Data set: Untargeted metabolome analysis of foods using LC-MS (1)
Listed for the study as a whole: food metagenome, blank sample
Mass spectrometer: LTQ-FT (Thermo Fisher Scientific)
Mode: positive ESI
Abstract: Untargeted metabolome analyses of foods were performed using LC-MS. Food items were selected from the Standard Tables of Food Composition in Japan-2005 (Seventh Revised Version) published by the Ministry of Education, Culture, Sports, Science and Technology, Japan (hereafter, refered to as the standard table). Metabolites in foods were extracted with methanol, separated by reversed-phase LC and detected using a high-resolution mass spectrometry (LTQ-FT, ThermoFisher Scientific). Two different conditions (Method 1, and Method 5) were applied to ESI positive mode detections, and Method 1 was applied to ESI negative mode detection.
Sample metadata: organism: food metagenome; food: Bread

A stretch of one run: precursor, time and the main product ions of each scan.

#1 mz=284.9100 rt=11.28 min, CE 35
[216.9244, 100]

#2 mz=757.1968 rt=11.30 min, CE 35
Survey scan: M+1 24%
[321.1825, 8] [432.1023, 8] [453.0991, 3] [549.5289, 5] [558.2407, 3]
[562.9454, 7] [597.4376, 6] [604.4222, 5] [609.1191, 4] [620.6607, 58]
[630.8608, 18] [650.9261, 7] [672.7161, 14] [676.7695, 8] [688.5945, 100]
[689.5641, 8] [692.5515, 5] [711.1943, 40]

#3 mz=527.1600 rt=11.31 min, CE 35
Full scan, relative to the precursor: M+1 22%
[184.9466, 2] [305.1059, 3] [347.1547, 88] [348.3421, 3] [365.1678, 100]
[366.2159, 2] [390.7340, 25] [400.8612, 68] [407.2437, 5] [408.6944, 2]
[410.8490, 16] [437.1653, 4] [458.6753, 28] [467.2215, 61] [468.3074, 4]
[480.8798, 3] [509.3498, 29]

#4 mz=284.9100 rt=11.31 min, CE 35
[216.8803, 100]

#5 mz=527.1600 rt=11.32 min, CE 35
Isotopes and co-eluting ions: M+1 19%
[347.1054, 88] [348.2277, 4] [365.2494, 100] [366.2493, 5] [390.8179, 29]
[400.7827, 86] [407.3251, 5] [410.7964, 16] [437.1204, 2] [458.6943, 38]
[467.2580, 65] [468.3016, 3] [509.2816, 26]

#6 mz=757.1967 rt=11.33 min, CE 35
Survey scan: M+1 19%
[604.4758, 14] [615.4330, 21] [630.6954, 56] [638.7234, 16] [672.5280, 20]
[688.6177, 100] [737.8978, 11]

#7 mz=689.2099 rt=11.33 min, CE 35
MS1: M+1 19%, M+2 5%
[347.1878, 21] [348.2764, 3] [365.1565, 21] [366.1755, 3] [467.2563, 4]
[509.2642, 77] [510.3580, 16] [527.2746, 100] [528.3381, 20] [569.3704, 4]
[629.2926, 58] [630.3300, 16] [671.3276, 9]

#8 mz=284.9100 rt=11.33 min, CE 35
[216.8528, 100]

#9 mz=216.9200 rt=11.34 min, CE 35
[90.8716, 73] [148.8924, 100] [158.9174, 44]

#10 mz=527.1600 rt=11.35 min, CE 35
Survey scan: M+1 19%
[275.1194, 2] [305.3147, 3] [347.1278, 81] [348.1877, 3] [365.1556, 100]
[366.1838, 2] [390.7067, 29] [398.8067, 5] [400.8553, 72] [407.1118, 6]
[408.8516, 5] [410.7476, 27] [458.6583, 31] [467.2440, 64] [468.2659, 5]
[509.1995, 23]

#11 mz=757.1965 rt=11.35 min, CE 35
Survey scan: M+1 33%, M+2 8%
[546.8278, 5] [552.6144, 13] [591.3102, 13] [620.6050, 21] [621.6219, 8]
[628.5815, 5] [630.5369, 27] [631.4743, 4] [637.4301, 5] [640.4427, 8]
[648.8347, 4] [650.8226, 4] [672.8210, 7] [688.6542, 100] [689.5968, 5]
[696.7666, 6] [710.7620, 41] [711.5029, 12]

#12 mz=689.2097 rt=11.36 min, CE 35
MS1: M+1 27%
[347.1581, 22] [348.1562, 3] [365.1862, 19] [366.1812, 3] [467.2500, 4]
[509.2480, 73] [510.2185, 17] [527.2646, 100] [528.3485, 21] [564.6319, 3]
[569.3209, 3] [622.4549, 4] [629.3043, 63] [630.2817, 15] [671.3449, 8]
[672.4164, 3]

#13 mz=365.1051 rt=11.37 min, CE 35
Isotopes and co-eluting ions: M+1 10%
[185.0017, 4] [203.0527, 15] [238.8229, 2] [245.1654, 5] [275.1754, 10]
[305.1117, 100] [306.2596, 2] [335.1467, 4] [347.2186, 42]

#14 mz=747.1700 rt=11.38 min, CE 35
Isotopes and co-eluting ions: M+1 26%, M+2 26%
[591.3741, 16] [610.6052, 4] [618.6143, 2] [620.6342, 5] [678.6381, 12]
[689.3270, 100] [711.1274, 3]

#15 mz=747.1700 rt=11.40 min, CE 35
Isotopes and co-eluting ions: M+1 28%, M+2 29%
[549.2745, 3] [591.4151, 21] [610.6569, 3] [618.6566, 6] [620.4896, 7]
[630.6701, 3] [678.6357, 13] [689.3184, 100] [700.7746, 8] [711.0881, 5]

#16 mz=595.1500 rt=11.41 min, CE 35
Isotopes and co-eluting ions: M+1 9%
[400.8625, 3] [458.6689, 17] [466.7498, 12] [468.6857, 32] [476.7729, 6]
[478.7928, 7] [488.9163, 4] [510.7595, 2] [526.6713, 100] [527.3467, 35]
[536.6516, 3] [549.0775, 13]

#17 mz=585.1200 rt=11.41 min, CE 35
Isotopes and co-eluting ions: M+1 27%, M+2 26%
[448.8049, 2] [456.7532, 2] [458.7370, 7] [516.6276, 16] [527.2518, 100]

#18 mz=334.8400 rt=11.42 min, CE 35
[137.8166, 9] [146.8831, 11] [202.2171, 14] [208.9333, 34] [214.1828, 7]
[216.9298, 100] [218.9439, 96] [236.9881, 47] [244.9918, 11] [276.1438, 12]
[276.7688, 25] [282.0935, 5] [304.8788, 29] [307.1033, 7] [316.1098, 14]
[317.2312, 30]

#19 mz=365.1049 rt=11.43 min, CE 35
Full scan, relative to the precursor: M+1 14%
[185.0154, 5] [203.0007, 19] [245.1311, 5] [275.1304, 6] [305.0881, 100]
[335.1979, 2] [347.2052, 56]

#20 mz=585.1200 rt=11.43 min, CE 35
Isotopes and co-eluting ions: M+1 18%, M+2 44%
[458.6938, 3] [516.5990, 6] [527.2371, 100]

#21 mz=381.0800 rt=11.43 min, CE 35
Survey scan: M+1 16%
[196.9016, 3] [254.8154, 100] [312.7742, 14] [321.2530, 9] [322.3145, 3]
[362.2357, 3] [363.2900, 4]

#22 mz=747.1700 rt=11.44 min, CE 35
[591.2202, 16] [689.3447, 100] [711.0765, 2]

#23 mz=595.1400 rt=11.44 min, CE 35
[386.9796, 3] [429.2131, 6] [468.6600, 4] [476.7799, 2] [478.8104, 2]
[489.1594, 4] [527.1820, 100] [549.0369, 28]

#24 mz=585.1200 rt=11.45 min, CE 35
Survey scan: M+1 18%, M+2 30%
[527.2610, 100]

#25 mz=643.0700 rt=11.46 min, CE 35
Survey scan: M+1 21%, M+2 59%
[527.2502, 100]

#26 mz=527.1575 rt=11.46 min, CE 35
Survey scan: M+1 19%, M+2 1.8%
[185.0330, 3] [203.0673, 2] [305.2294, 3] [347.1624, 85] [348.2562, 13]
[365.1913, 100] [366.1768, 14] [407.1495, 2] [467.2938, 53] [468.2532, 11]
[509.2496, 15] [510.2198, 5]

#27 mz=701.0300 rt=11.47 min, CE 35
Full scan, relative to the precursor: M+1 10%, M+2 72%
[527.2650, 59] [545.0416, 5] [582.5671, 2] [585.1526, 100] [664.8870, 2]

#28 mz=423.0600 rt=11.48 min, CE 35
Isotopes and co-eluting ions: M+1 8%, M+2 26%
[365.1812, 100] [387.0051, 5]

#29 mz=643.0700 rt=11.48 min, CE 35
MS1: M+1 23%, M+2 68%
[527.2608, 100]

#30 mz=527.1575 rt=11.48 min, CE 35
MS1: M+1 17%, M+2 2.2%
[305.0954, 3] [347.1494, 90] [348.1822, 18] [365.1619, 100] [366.1668, 26]
[407.1567, 4] [467.2303, 47] [468.2088, 20] [509.2510, 15] [510.3653, 5]

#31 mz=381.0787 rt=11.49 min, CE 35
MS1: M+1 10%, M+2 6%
[196.7986, 7] [199.8928, 14] [205.1624, 7] [218.8679, 28] [221.0415, 19]
[246.9431, 9] [254.9197, 31] [261.0483, 6] [264.8750, 49] [306.2635, 9]
[313.1230, 9] [362.1800, 100] [363.0579, 40]

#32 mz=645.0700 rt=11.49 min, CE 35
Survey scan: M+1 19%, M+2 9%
[527.2311, 100] [528.1918, 3] [529.2545, 9]

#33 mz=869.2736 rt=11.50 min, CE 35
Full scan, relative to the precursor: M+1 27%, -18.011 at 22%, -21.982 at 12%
[365.1882, 26] [527.3254, 100] [689.4571, 4] [706.3084, 7] [707.2699, 8]
[712.3074, 7] [737.0801, 3] [749.2094, 5] [751.2354, 3] [753.0211, 4]
[768.6437, 2] [778.4031, 2] [808.7442, 4] [809.6092, 4] [816.4429, 4]
[842.9554, 5] [850.8865, 7]

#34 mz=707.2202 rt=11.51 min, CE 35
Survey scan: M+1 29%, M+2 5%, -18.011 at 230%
[365.1475, 100] [587.1484, 2]

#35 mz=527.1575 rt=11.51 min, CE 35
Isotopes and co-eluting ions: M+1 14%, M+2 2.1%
[305.2225, 3] [347.1374, 73] [348.2266, 27] [365.1692, 100] [366.2136, 33]
[407.3320, 4] [467.2271, 54] [468.2069, 21] [509.2509, 19] [510.2412, 10]

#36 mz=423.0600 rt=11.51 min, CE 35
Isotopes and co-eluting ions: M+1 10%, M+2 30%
[206.9414, 3] [267.1086, 3] [326.9017, 2] [365.1710, 100] [387.1248, 6]

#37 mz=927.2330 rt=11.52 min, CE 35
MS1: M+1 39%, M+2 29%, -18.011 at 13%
[422.9680, 3] [527.2704, 33] [585.0976, 100] [764.3209, 3] [770.7936, 2]
[851.4266, 16] [853.4222, 6] [891.0169, 3]

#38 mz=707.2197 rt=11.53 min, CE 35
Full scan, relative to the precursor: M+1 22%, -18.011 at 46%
[365.1348, 100]

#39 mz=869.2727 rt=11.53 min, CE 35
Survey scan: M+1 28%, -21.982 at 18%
[365.1341, 15] [503.8248, 4] [527.3127, 100] [544.3265, 3] [552.6171, 3]
[603.3445, 3] [613.2490, 5] [687.3886, 6] [688.3637, 6] [689.2607, 9]
[705.4819, 5] [706.3929, 15] [707.3572, 7] [728.5067, 3] [748.9664, 3]
[751.1927, 3] [822.6377, 4] [851.2991, 3]

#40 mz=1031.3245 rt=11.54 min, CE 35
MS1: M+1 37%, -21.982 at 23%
[419.2827, 32] [518.4115, 7] [545.0629, 53] [683.2521, 18] [689.4602, 10]
[851.6573, 10] [860.0688, 17] [868.1144, 21] [869.3859, 100] [914.7820, 12]
[915.6586, 40]

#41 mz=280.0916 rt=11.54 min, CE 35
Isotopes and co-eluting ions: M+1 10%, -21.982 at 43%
[104.0112, 31] [220.9598, 100]

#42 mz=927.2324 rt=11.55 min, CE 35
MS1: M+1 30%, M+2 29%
[440.3768, 100] [512.4430, 24] [527.4158, 77] [569.7664, 25] [571.0143, 25]
[581.3297, 20] [585.0903, 75] [599.4974, 34] [602.2863, 33] [671.8177, 39]
[690.3372, 37] [764.3364, 65] [765.3353, 39] [792.9207, 39] [834.6115, 32]
[851.4078, 62] [853.3769, 46] [855.5580, 38]

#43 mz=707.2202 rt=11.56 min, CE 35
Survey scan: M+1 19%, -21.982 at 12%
[365.1702, 100]

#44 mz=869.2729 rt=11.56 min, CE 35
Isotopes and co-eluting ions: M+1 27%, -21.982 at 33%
[303.2349, 13] [517.6158, 10] [526.1316, 35] [527.1334, 23] [544.2546, 19]
[545.2470, 10] [671.4617, 12] [689.4800, 42] [707.0045, 100] [709.4874, 20]
[749.1311, 12] [764.8845, 10] [778.4311, 23] [781.9802, 10] [789.0286, 37]
[792.9615, 22] [822.4739, 20] [823.3600, 32]

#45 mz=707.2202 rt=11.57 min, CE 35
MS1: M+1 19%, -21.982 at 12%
[365.1526, 100]

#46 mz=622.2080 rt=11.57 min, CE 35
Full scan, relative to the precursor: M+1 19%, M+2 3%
[221.0676, 9] [280.0905, 100]

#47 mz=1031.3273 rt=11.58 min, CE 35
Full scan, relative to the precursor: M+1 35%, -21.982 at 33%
[448.5054, 21] [545.3112, 26] [701.6483, 8] [732.7993, 31] [749.4786, 37]
[775.3623, 6] [832.7394, 27] [833.6478, 22] [849.3154, 35] [867.4211, 22]
[869.3844, 100] [918.9524, 16] [971.5383, 26]

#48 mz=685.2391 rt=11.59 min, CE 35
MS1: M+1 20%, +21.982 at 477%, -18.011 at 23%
[558.5754, 26] [598.2673, 100] [612.2958, 47] [632.4232, 31] [639.4774, 68]

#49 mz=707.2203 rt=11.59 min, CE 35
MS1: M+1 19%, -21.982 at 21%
[365.2079, 100]

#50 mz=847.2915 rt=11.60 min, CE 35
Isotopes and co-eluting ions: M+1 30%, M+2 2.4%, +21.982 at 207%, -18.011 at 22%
[419.3970, 9] [568.7855, 4] [592.2558, 4] [594.6241, 7] [602.1119, 4]
[611.2025, 8] [652.8196, 27] [683.9964, 6] [702.9464, 9] [741.8018, 13]
[757.3175, 20] [759.7785, 4] [787.8000, 9] [800.5971, 12] [801.7924, 100]
[802.7829, 14]

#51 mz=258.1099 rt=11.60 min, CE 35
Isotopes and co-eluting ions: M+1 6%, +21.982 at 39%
[103.9435, 100]

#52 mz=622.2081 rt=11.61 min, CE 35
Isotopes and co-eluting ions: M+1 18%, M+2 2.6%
[220.9954, 3] [280.1637, 100]

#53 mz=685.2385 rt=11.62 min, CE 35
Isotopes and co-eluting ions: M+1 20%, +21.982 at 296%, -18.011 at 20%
[558.2953, 62] [568.7135, 46] [598.1435, 100] [622.6453, 33] [639.3181, 20]
[647.7759, 57]

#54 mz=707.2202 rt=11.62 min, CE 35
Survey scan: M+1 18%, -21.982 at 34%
[365.1699, 100]

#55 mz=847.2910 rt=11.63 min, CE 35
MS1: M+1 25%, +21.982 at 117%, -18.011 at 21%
[220.8591, 17] [317.3073, 21] [411.4911, 67] [477.4141, 39] [478.5331, 33]
[517.3489, 25] [528.7807, 55] [595.7581, 50] [625.9301, 22] [643.6204, 16]
[671.8293, 31] [699.5473, 33] [741.6154, 67] [787.7722, 74] [789.3615, 100]
[801.5446, 28] [819.8868, 40] [821.3648, 69]

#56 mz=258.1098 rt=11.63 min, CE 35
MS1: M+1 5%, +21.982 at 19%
[103.9395, 100]

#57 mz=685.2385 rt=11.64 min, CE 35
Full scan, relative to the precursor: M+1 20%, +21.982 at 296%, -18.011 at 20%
[342.0012, 23] [415.2380, 100] [503.5536, 55] [566.6616, 86]

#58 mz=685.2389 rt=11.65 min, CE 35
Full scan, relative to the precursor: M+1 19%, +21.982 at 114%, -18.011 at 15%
[287.3486, 21] [376.2880, 7] [435.1008, 43] [447.9515, 100]

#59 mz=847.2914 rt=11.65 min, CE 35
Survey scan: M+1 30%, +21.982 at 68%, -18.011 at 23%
[468.6719, 31] [477.5838, 98] [578.2076, 22] [689.7888, 35] [711.4930, 71]
[759.8221, 54] [761.6211, 43] [800.5030, 100]

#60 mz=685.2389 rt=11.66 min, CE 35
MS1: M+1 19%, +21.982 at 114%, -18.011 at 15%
[324.9147, 17] [378.8705, 23] [470.3153, 20] [485.4130, 25] [486.5383, 100]
[488.0453, 18] [503.8659, 15] [505.5754, 11] [511.5240, 38] [539.4169, 53]
[589.9424, 21] [648.8661, 42] [650.0629, 73] [666.7905, 92] [667.4648, 22]

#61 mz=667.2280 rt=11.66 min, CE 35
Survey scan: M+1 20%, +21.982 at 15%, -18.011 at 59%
[324.9442, 88] [450.6573, 8] [472.3447, 3] [485.6992, 9] [486.8336, 58]
[504.6763, 7] [505.2808, 9] [612.6766, 10] [648.7989, 100]

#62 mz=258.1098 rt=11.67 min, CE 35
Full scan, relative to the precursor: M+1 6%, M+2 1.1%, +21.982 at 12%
[104.0533, 100]

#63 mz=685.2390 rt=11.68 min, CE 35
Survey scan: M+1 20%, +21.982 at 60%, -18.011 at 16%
[325.1061, 39] [341.1143, 17] [342.9198, 43] [343.8953, 5] [486.6780, 85]
[487.3679, 6] [504.7218, 13] [505.3448, 6] [648.6556, 9] [649.3190, 20]
[662.3925, 5] [666.5084, 64] [667.1470, 100] [668.0911, 7]

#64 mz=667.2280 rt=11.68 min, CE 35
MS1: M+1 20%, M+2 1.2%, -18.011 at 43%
[289.0478, 19] [442.0964, 54] [625.1652, 100] [648.8084, 31]

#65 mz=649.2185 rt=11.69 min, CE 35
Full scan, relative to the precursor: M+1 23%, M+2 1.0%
[324.8696, 100] [353.8130, 32]

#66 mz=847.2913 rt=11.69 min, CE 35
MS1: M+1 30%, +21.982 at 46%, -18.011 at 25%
[479.3032, 7] [517.2665, 11] [555.5818, 100] [593.8163, 8] [594.5399, 26]
[608.4451, 9] [627.8369, 37] [639.6831, 11] [687.7368, 28] [693.5724, 21]
[715.6846, 5] [718.7584, 15] [734.0562, 29] [759.8715, 28] [787.5773, 14]
[801.4892, 17] [803.8061, 25]

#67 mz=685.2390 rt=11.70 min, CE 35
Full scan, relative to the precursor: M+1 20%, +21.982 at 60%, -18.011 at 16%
[324.8467, 5] [326.3699, 10] [507.3085, 5] [516.1689, 100] [525.4608, 13]
[577.6469, 5] [613.5048, 18] [635.9902, 40] [651.2407, 10]

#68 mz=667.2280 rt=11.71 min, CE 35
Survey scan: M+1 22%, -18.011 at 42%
[270.8988, 2] [288.9069, 7] [325.0776, 47] [450.7804, 3] [486.8884, 99]
[505.1545, 7] [546.5594, 3] [547.3567, 4] [631.0740, 8] [647.2734, 6]
[648.7750, 100]

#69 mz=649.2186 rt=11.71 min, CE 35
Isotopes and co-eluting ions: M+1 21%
[324.6299, 17] [486.8751, 100]

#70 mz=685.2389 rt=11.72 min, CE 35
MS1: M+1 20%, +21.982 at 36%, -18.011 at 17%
[324.8791, 12] [326.7776, 32] [507.2029, 14] [516.2971, 100] [525.3825, 37]
[650.4166, 16] [668.8792, 52]

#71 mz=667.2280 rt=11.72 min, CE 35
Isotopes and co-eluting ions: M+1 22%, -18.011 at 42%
[308.0305, 42] [485.9826, 100] [604.7807, 45] [649.8900, 79]

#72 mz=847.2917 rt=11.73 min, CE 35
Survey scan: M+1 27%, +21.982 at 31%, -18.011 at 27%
[479.7027, 81] [555.3466, 47] [579.6661, 16] [619.4700, 18] [651.6963, 25]
[687.6903, 100] [759.7527, 43] [761.6824, 25] [762.7797, 32] [788.4886, 17]
[802.1686, 23] [803.4766, 34] [806.0855, 13]

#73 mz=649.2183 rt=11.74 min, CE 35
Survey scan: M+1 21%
[486.8694, 100] [591.3436, 73] [631.4509, 91]

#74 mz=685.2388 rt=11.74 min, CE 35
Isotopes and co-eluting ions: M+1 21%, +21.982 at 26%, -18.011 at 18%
[325.1901, 17] [343.2319, 23] [433.3790, 31] [484.3250, 40] [487.0738, 75]
[489.0282, 100] [509.3903, 32] [516.2622, 67] [525.4477, 42] [651.3231, 81]
[668.1142, 80] [669.0320, 36]
